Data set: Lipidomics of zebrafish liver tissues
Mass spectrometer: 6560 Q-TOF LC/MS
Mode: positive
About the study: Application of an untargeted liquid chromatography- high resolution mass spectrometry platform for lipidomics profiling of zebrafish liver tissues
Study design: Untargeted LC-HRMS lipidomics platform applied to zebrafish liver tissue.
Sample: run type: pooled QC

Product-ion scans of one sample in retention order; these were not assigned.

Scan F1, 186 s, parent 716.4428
MZ	norm. int.
89.057	141
117.115	148
133.086	290
177.115	184
307.188	158
389.135	139
566.312	139
595.351	143
699.409	638
716.433	1000

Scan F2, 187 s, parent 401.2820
MZ	norm. int.
95.082	170
111.045	571
133.097	1000
220.178	204
276.149	429
383.290	248

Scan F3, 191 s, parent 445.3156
MZ	norm. int.
179.141	189
187.110	66
445.313	1000

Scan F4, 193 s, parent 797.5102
MZ	norm. int.
323.202	86
472.309	111
500.191	41
797.500	1000

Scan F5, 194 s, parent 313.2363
MZ	norm. int.
151.151	31
157.120	165
267.232	143
268.265	44
295.227	56
313.234	1000

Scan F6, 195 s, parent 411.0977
MZ	norm. int.
89.061	599
133.083	550
293.226	1000
293.265	86

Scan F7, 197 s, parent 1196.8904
MZ	norm. int.
118.091	182
177.145	77
590.327	187
778.384	75
1150.579	71
1188.680	199
1196.874	1000

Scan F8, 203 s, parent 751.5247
MZ	norm. int.
87.041	87
157.122	73
184.076	75
233.173	151
407.294	140
694.433	101
751.517	1000

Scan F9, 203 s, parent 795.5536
MZ	norm. int.
104.107	231
417.240	130
524.469	112
543.318	81
793.363	67
795.542	1000

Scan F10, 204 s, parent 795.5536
MZ	norm. int.
459.179	107
465.350	48
518.306	192
543.332	134
795.543	1000

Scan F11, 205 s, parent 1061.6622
MZ	norm. int.
114.061	423
542.320	77
558.302	63
583.305	36
607.292	47
794.119	153
1027.555	69
1061.651	1000

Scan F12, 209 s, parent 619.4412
MZ	norm. int.
104.108	62
146.983	216
503.258	61
553.195	37
619.439	1000

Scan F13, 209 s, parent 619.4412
MZ	norm. int.
184.070	100
436.268	41
534.295	47
619.438	1000

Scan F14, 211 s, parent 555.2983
MZ	norm. int.
133.084	136
177.116	55
184.072	112
248.167	136
371.219	60
443.201	65
555.295	1000

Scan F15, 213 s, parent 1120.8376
MZ	norm. int.
99.081	188
115.075	125
157.120	353
1103.807	52
1120.825	1000

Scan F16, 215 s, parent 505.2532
MZ	norm. int.
184.072	81
245.224	38
264.142	76
271.240	58
364.290	50
422.925	87
487.297	102
505.251	1000

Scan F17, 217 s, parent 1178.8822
MZ	norm. int.
99.079	588
215.161	269
233.173	169
291.214	129
560.311	230
560.352	53
1013.641	445
1096.640	111
1161.847	180
1178.871	1000

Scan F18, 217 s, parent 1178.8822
MZ	norm. int.
99.080	35
518.317	76
519.321	145
1014.658	95
1015.523	20
1047.625	188
1151.832	61
1178.869	1000

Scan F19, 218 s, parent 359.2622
MZ	norm. int.
67.053	23
91.054	1000
95.086	20
145.100	21
201.166	22
268.300	501

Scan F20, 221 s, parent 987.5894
MZ	norm. int.
104.108	129
534.296	1000
987.575	129

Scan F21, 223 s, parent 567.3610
MZ	norm. int.
104.106	1000
508.280	319
567.357	336

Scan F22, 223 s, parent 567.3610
MZ	norm. int.
104.108	318
265.168	20
508.280	122
509.283	28
567.354	1000

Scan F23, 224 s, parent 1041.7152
MZ	norm. int.
184.071	60
475.218	109
562.317	29
1041.706	1000

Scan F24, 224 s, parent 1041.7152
MZ	norm. int.
504.339	65
526.317	205
590.371	34
772.792	18
831.717	113
987.921	45
1041.706	1000

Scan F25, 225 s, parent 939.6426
MZ	norm. int.
313.276	154
436.283	150
454.295	1000
486.347	294
487.350	849

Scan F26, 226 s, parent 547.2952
MZ	norm. int.
86.097	92
104.107	575
173.150	132
489.238	84
547.289	1000

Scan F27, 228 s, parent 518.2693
MZ	norm. int.
86.095	343
104.106	576
311.258	82
459.245	103
475.218	75
518.265	1000

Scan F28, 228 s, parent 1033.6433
MZ	norm. int.
532.329	88
547.288	1000
547.358	81
548.294	435
548.369	442
609.240	109
1033.630	555

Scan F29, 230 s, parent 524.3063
MZ	norm. int.
136.933	320
179.976	209
223.168	351
269.250	220
360.960	838
463.222	717
464.247	199
481.269	286
482.266	909
524.301	1000

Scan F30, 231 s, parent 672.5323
MZ	norm. int.
83.086	501
133.088	136
419.252	158
459.283	200
489.370	151
490.357	158
613.348	487
614.344	253
655.490	195
672.526	1000
